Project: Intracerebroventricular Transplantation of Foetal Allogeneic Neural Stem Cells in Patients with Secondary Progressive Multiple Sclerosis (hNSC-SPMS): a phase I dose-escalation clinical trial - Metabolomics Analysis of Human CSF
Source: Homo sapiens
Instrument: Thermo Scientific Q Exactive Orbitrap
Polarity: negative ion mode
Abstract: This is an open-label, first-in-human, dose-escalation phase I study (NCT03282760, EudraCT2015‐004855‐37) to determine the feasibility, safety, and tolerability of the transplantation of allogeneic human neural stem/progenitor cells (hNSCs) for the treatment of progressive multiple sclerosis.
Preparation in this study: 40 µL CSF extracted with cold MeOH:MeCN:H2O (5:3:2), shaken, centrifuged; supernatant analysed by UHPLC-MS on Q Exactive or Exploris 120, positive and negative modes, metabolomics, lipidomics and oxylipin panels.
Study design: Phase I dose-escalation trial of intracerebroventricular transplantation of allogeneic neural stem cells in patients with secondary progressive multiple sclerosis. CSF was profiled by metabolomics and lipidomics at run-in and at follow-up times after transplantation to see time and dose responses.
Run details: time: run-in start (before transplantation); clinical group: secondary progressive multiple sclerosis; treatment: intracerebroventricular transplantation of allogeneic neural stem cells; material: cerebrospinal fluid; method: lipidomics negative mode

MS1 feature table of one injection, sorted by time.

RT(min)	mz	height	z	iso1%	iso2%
1.15	595.1214	2.1e4	-	-	-
1.15	212.0749	1.6e4	-	-	-
1.15	218.9987	1.3e4	-	-	-
1.15	179.1065	7.5e3	-	-	-
1.16	159.8928	5.1e4	-	-	-
1.16	299.0511	1.3e4	-	-	-
1.16	143.0814	1.1e4	-	-	-
1.16	129.0544	9.8e3	-	-	-
1.16	195.1134	6.5e4	-	-	-
1.16	372.0666	1.6e4	-	-	-
1.16	294.1825	1.5e4	-	-	-
1.16	265.1674	1.3e4	-	-	-
1.16	203.9042	1.2e4	-	-	-
1.16	200.1282	1.1e4	-	-	-
1.16	151.0695	1.0e4	-	-	-
1.16	186.0662	7.9e3	-	-	-
1.17	149.0709	8.3e4	-	-	-
1.17	207.1134	5.8e4	-	-	-
1.17	184.0095	1.6e4	-	-	-
1.17	156.1020	1.3e4	-	-	-
1.17	433.0188	1.2e4	-	-	-
1.17	158.0351	9.8e3	-	-	-
1.18	139.0865	3.3e4	-	-	-
1.18	212.1036	3.1e4	-	-	-
1.18	226.1078	1.4e4	-	-	-
1.18	158.1256	8.1e3	-	-	-
1.18	217.0985	1.5e4	-	-	-
1.18	283.0493	1.4e4	-	-	-
1.18	284.1697	1.3e4	-	-	-
1.18	258.1244	1.2e4	-	-	-
1.18	201.1490	1.0e4	-	-	-
1.18	133.0759	1.0e4	-	-	-
1.18	197.1539	9.2e3	-	-	-
1.19	128.0340	1.6e4	-	-	-
1.19	308.1981	1.3e4	-	-	-
1.19	320.1978	1.1e4	-	-	-
1.19	175.0503	7.7e3	-	-	-
1.20	146.0812	1.3e4	-	-	-
1.20	169.0860	1.0e4	-	-	-
1.20	179.1179	9.9e3	-	-	-
